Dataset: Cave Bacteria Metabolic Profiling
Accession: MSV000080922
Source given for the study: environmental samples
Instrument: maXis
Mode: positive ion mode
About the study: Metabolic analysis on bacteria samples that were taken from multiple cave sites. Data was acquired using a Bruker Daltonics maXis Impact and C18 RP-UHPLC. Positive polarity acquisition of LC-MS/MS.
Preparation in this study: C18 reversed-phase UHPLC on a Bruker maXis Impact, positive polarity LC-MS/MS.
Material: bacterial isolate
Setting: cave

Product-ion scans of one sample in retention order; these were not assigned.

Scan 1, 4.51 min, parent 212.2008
"M/Z","norm. int."
"138.1268","42"
"140.0495","325"
"154.0739","50"
"167.0605","999"
"168.0637","133"
"185.0710","218"

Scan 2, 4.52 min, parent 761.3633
"M/Z","norm. int."
"116.0704","100"
"120.0807","81"
"129.1027","60"
"155.0616","135"
"169.0747","145"
"183.1461","58"
"211.1234","175"
"212.1268","82"
"217.1329","569"
"218.1360","71"
"229.1521","142"
"245.1277","627"
"246.1298","74"
"263.1390","231"
"275.1172","157"
"326.2046","72"
"360.1917","472"
"361.1931","177"
"372.1715","65"
"374.1849","506"
"375.1863","181"
"402.1790","999"
"403.1819","324"
"499.2303","160"
"531.2775","63"
"632.3162","55"
"646.3008","158"
"761.3609","82"

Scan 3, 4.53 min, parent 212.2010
"M/Z","norm. int."
"140.0495","377"
"141.0528","63"
"154.0726","59"
"167.0603","999"
"168.0642","128"
"185.0703","285"

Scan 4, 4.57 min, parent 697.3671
"M/Z","norm. int."
"129.1031","46"
"166.0842","43"
"167.1201","44"
"211.1228","115"
"212.1252","48"
"229.1553","97"
"263.1385","614"
"264.1426","80"
"310.1912","127"
"311.1908","70"
"326.2048","40"
"338.1845","198"
"339.1875","52"
"360.1905","999"
"361.1945","221"
"435.2439","41"

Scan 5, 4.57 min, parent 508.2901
"M/Z","norm. int."
"116.0698","41"
"252.1490","999"
"253.1514","147"
"266.1646","125"
"365.2311","284"
"366.2339","69"
"393.2271","62"
"411.2379","83"
"508.2893","267"

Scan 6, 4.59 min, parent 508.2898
"M/Z","norm. int."
"116.0700","88"
"120.0795","41"
"156.1006","72"
"183.1473","47"
"197.0954","66"
"229.1543","97"
"252.1489","999"
"253.1511","207"
"266.1616","135"
"267.1646","57"
"281.1487","168"
"282.1546","64"
"326.2041","47"
"365.2326","287"
"366.2323","68"
"393.2230","57"
"411.2370","102"
"508.2895","275"

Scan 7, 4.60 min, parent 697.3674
"M/Z","norm. int."
"104.0523","88"
"116.0711","240"
"129.1032","160"
"143.1207","92"
"147.0719","99"
"166.0826","182"
"183.1499","220"
"185.0629","84"
"195.1138","92"
"211.1209","99"
"215.1355","99"
"216.0952","123"
"217.1333","93"
"229.1551","129"
"263.1371","596"
"302.0971","91"
"310.1885","136"
"311.1895","88"
"321.1886","94"
"326.2089","192"
"330.1748","92"
"338.1846","217"
"346.1504","94"
"360.1888","999"
"361.1965","205"
"362.1984","103"
"435.2422","97"
"547.2380","92"

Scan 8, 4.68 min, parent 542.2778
"M/Z","norm. int."
"116.0702","379"
"120.0575","230"
"120.0803","205"
"129.1018","395"
"136.0759","785"
"137.0798","228"
"154.1250","225"
"155.0809","874"
"167.0808","259"
"183.1489","754"
"187.1055","357"
"207.0763","379"
"213.0878","999"
"217.1335","526"
"229.1548","580"
"240.1792","261"
"244.1313","346"
"245.1248","553"
"252.1367","207"
"266.1292","330"
"284.1584","355"
"312.1589","599"
"337.2223","649"
"360.1930","332"
"365.2140","386"
"367.1704","319"
"429.2036","243"
"447.2128","267"

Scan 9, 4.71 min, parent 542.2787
"M/Z","norm. int."
"120.0799","375"
"127.0829","224"
"136.0748","908"
"138.1255","212"
"154.1176","286"
"155.0803","429"
"172.1116","206"
"183.1497","395"
"187.1076","470"
"211.1474","268"
"213.0861","999"
"217.1312","560"
"229.1514","269"
"233.1302","262"
"240.1709","344"
"245.1281","397"
"252.1316","251"
"266.1290","593"
"284.1631","607"
"285.1932","261"
"312.1518","280"
"337.2260","281"
"338.2212","248"
"365.2195","407"
"399.2004","257"
"466.2239","262"
"475.2184","371"
"514.2635","207"

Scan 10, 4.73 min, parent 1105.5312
"M/Z","norm. int."
"127.0931","63"
"129.0999","65"
"160.1172","66"
"187.0829","57"
"212.1048","62"
"216.0963","71"
"229.1570","67"
"230.1099","150"
"238.7388","67"
"267.1253","57"
"269.2184","62"
"279.1910","72"
"300.9935","62"
"314.1738","57"
"319.0759","57"
"326.2020","74"
"337.1088","74"
"339.0934","57"
"360.1838","111"
"367.1090","61"
"398.1775","62"
"720.3157","77"
"782.7778","59"
"1085.5605","58"
"1086.5497","59"
"1088.2313","60"
"1104.0135","59"
"1105.5280","999"

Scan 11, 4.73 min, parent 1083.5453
"M/Z","norm. int."
"129.0999","122"
"155.0808","149"
"229.1498","310"
"251.1475","99"
"287.1485","101"
"326.2062","118"
"338.2319","126"
"344.1598","103"
"349.1151","96"
"360.1841","100"
"365.2137","240"
"366.2135","121"
"383.2206","120"
"577.2905","149"
"581.3427","157"
"676.3568","216"
"719.3321","210"
"761.3986","92"
"772.3927","123"
"797.7137","107"
"839.4331","153"
"840.4420","103"
"874.4462","113"
"896.4667","92"
"970.4662","120"
"1055.5616","117"
"1056.5792","105"
"1083.5521","999"

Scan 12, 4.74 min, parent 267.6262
"M/Z","norm. int."
"84.0476","83"
"86.0999","90"
"91.0536","124"
"96.9724","85"
"101.1147","83"
"103.0539","102"
"110.0711","934"
"120.0818","129"
"121.0639","114"
"121.0819","83"
"122.0710","114"
"140.0480","330"
"141.0206","95"
"166.0597","104"
"167.0608","999"
"168.0651","150"
"180.0715","130"
"181.1226","83"
"185.0708","504"
"186.0765","166"
"187.0762","85"
"193.1258","84"
"195.0540","236"
"197.0662","107"
"209.1025","243"
"212.0819","146"
"213.0654","103"
"234.1267","151"

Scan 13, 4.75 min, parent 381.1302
"M/Z","norm. int."
"81.0748","47"
"84.0824","48"
"97.0781","50"
"98.9871","65"
"109.0733","47"
"109.1016","68"
"110.0701","43"
"127.1178","46"
"129.1010","119"
"136.0791","100"
"140.0624","44"
"140.1071","50"
"143.0977","53"
"157.0808","45"
"181.0775","59"
"181.1092","47"
"202.1004","42"
"209.0694","59"
"244.1626","47"
"249.0978","42"
"265.1975","46"
"296.1200","52"
"319.0389","58"
"331.2124","66"
"337.1642","119"
"362.1782","46"
"371.2337","49"
"381.1293","999"

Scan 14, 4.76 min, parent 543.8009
"M/Z","norm. int."
"116.0693","967"
"117.0736","202"
"120.0803","331"
"129.1003","278"
"136.0764","275"
"147.0809","190"
"183.1507","232"
"184.1498","168"
"213.0825","182"
"215.1492","187"
"217.1088","262"
"229.1537","999"
"233.1374","497"
"252.0757","375"
"255.1125","184"
"261.1335","600"
"262.1336","191"
"263.1341","225"
"267.1076","165"
"278.0892","334"
"296.1002","232"
"312.1564","346"
"337.1625","168"
"337.2249","177"
"358.1876","478"
"365.1556","288"
"392.1653","180"
"396.1454","216"

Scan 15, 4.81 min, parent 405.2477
"M/Z","norm. int."
"130.0643","66"
"213.0589","45"
"214.1196","999"
"215.1216","110"
"223.1454","85"
"229.1301","62"
"232.1281","118"
"243.1496","57"
"244.1317","55"
"342.2172","48"

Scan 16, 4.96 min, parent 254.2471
"M/Z","norm. int."
"79.0579","357"
"80.0577","340"
"86.0383","383"
"94.0303","547"
"95.0830","323"
"98.9750","487"
"109.0758","370"
"110.0745","598"
"112.0370","956"
"114.0911","387"
"116.0906","327"
"122.0230","590"
"129.0669","310"
"133.1031","370"
"167.1125","443"
"169.0764","482"
"175.1084","336"
"180.0666","999"
"186.0358","431"
"192.1133","332"
"207.1115","508"
"212.2362","314"
"213.0481","702"
"220.2212","319"
"223.0502","306"
"225.0675","357"
"239.0482","349"
"254.2507","482"

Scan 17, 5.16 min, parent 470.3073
"M/Z","norm. int."
"52.0301","89"
"110.0722","118"
"133.0652","233"
"134.1371","78"
"140.0694","90"
"164.0879","100"
"167.0608","194"
"167.0856","76"
"171.0425","76"
"183.1452","112"
"185.0695","86"
"203.0499","103"
"213.0658","90"
"223.0747","148"
"224.0816","94"
"225.1381","111"
"266.1368","111"
"269.1419","81"
"289.0783","78"
"294.1256","99"
"299.1925","80"
"330.1226","901"
"330.1776","82"
"331.1260","138"
"334.1227","77"
"414.1727","89"
"468.1811","78"
"470.3072","999"

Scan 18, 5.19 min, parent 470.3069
"M/Z","norm. int."
"116.0708","109"
"120.0626","59"
"129.1019","73"
"143.1206","60"
"167.0614","117"
"168.0686","64"
"168.0969","60"
"185.0677","165"
"203.0531","115"
"206.1298","63"
"210.0993","56"
"213.0610","141"
"235.0645","58"
"235.1163","77"
"235.1980","56"
"299.1306","56"
"303.1191","82"
"308.2524","69"
"309.1704","60"
"312.1105","63"
"313.2105","61"
"321.6730","59"
"330.1210","766"
"331.1191","86"
"420.0795","69"
"433.1927","87"
"435.7075","56"
"470.3058","999"

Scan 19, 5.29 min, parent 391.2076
"M/Z","norm. int."
"110.0712","87"
"110.9802","87"
"121.1125","93"
"124.1103","106"
"130.0864","143"
"131.0656","87"
"145.1035","92"
"148.8119","93"
"149.0235","102"
"155.0198","85"
"155.9989","98"
"171.0321","100"
"185.0754","120"
"213.0884","158"
"219.0193","120"
"229.1315","87"
"233.0817","94"
"242.1571","87"
"245.0361","85"
"253.1022","92"
"273.1266","114"
"280.1444","119"
"280.1903","120"
"281.1398","119"
"347.0087","85"
"348.1835","94"
"354.1582","105"
"391.2075","999"

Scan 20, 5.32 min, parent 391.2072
"M/Z","norm. int."
"92.0566","100"
"102.0883","100"
"120.0807","133"
"123.0937","106"
"136.0825","134"
"160.0946","102"
"162.0977","102"
"179.0313","105"
"201.0505","103"
"201.9676","125"
"230.1293","108"
"236.0530","114"
"242.1030","105"
"244.0601","117"
"247.9290","146"
"263.1153","100"
"265.0712","111"
"269.1042","133"
"271.1035","117"
"279.6929","106"
"292.1790","103"
"292.2266","109"
"309.1615","108"
"315.6587","102"
"329.0692","159"
"358.1307","120"
"389.2613","102"
"391.2085","999"

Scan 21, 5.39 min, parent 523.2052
"M/Z","norm. int."
"98.9839","93"
"137.0008","63"
"155.0105","195"
"173.0204","47"
"211.0392","45"
"234.9785","164"
"271.2263","999"
"272.2292","170"
"273.2328","69"
"280.1430","127"
"291.0010","95"

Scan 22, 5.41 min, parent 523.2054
"M/Z","norm. int."
"97.1011","51"
"98.9837","95"
"123.1164","68"
"155.0094","225"
"173.0199","55"
"234.9763","113"
"271.2254","999"
"272.2289","176"
"280.1418","96"
"291.0031","77"

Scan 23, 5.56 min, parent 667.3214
"M/Z","norm. int."
"141.9483","45"
"155.0776","43"
"156.0834","51"
"167.0614","69"
"185.0710","44"
"207.0901","44"
"211.1410","56"
"213.0625","59"
"263.1343","64"
"264.1123","999"
"265.1155","97"
"283.1175","58"
"290.2151","42"
"292.1069","789"
"293.1068","171"
"356.1437","48"
"360.1890","69"
"361.1993","48"
"418.2280","48"
"429.3621","45"
"454.1863","47"
"482.6611","48"
"540.5277","44"
"546.3245","45"
"622.0255","280"
"623.0216","65"
"625.2011","43"
"664.3693","44"

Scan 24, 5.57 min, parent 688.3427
"M/Z","norm. int."
"116.0716","168"
"183.1486","763"
"184.1507","108"
"211.1437","725"
"212.1460","76"
"229.1550","90"
"250.0591","139"
"267.0896","69"
"268.0700","365"
"269.0743","59"
"279.0904","44"
"326.2066","270"
"327.2067","51"
"335.1492","999"
"336.1517","205"
"337.1447","40"
"363.1438","649"
"364.1456","173"
"460.1941","211"
"461.2021","71"
"573.2812","67"

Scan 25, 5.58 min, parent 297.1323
"M/Z","norm. int."
"86.0973","50"
"91.0524","61"
"99.0450","55"
"105.0699","272"
"108.0886","67"
"109.0995","61"
"110.9761","50"
"111.0452","49"
"117.0747","52"
"117.9204","51"
"118.9934","50"
"124.0837","57"
"133.0655","999"
"134.0688","120"
"135.0849","49"
"136.0793","55"
"145.1007","78"
"149.0642","49"
"156.0759","50"
"195.1254","54"
"197.1332","80"
"199.1133","55"
"211.0563","52"
"234.0721","57"
"235.1407","59"
"250.1153","49"
"281.1609","54"
"295.1902","50"

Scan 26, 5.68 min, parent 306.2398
"M/Z","norm. int."
"95.0499","86"
"95.0850","94"
"97.0370","76"
"120.0496","94"
"121.0842","75"
"121.1017","75"
"123.1159","86"
"129.0977","76"
"146.0654","74"
"152.1452","79"
"161.0518","73"
"163.9022","77"
"170.0536","86"
"175.0090","99"
"176.1521","100"
"191.9978","71"
"193.1425","85"
"201.1296","75"
"212.1320","79"
"215.0108","81"
"219.1222","87"
"225.1302","82"
"234.9070","76"
"262.1619","73"
"263.1638","73"
"267.1006","74"
"278.2234","76"
"306.2383","999"

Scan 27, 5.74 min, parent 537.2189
"M/Z","norm. int."
"98.9840","84"
"155.0089","237"
"159.0855","73"
"164.9190","69"
"173.0211","62"
"181.0223","41"
"188.0956","55"
"210.1217","41"
"211.0347","72"
"211.2064","40"
"212.1030","45"
"229.2175","49"
"234.9761","183"
"256.2230","47"
"273.1397","57"
"285.2411","999"
"286.2438","177"
"287.2534","51"
"290.2116","45"
"290.9993","75"
"309.0127","60"
"321.0851","47"
"322.2152","42"
"335.6651","40"
"347.0828","43"
"443.2206","47"

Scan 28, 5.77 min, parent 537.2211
"M/Z","norm. int."
"83.0882","66"
"95.0825","87"
"98.9859","117"
"110.9782","65"
"139.0995","71"
"155.0083","302"
"159.0942","81"
"173.0221","100"
"211.2056","83"
"225.1003","68"
"229.1083","57"
"229.2174","80"
"234.9746","218"
"246.1232","68"
"270.2009","60"
"280.1418","242"
"285.2417","999"
"286.2454","267"
"287.2578","79"
"291.0016","100"
"308.1374","65"
"309.0159","61"
"327.0488","67"
"331.1229","58"
"409.1783","101"
"428.2565","66"
"482.3076","77"
"485.2672","62"

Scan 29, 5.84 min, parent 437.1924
"M/Z","norm. int."
"110.0702","34"
"111.0871","38"
"129.1247","41"
"133.0963","34"
"144.0281","35"
"165.9981","41"
"168.9976","34"
"169.0451","41"
"173.1077","38"
"177.0449","33"
"185.0802","33"
"186.0892","36"
"186.1325","44"
"202.1117","33"
"228.0475","36"
"229.0933","41"
"237.1228","35"
"258.9981","34"
"262.9058","33"
"294.1633","33"
"296.1576","38"
"303.1203","134"
"304.1239","60"
"307.1552","49"
"373.1205","54"
"378.1286","37"
"406.1740","38"
"437.1938","999"

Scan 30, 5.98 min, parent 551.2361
"M/Z","norm. int."
"95.0856","40"
"111.1149","44"
"155.0092","135"
"173.0197","40"
"234.9766","194"
"243.2312","46"
"291.0031","85"
"299.2555","999"
"300.2599","219"
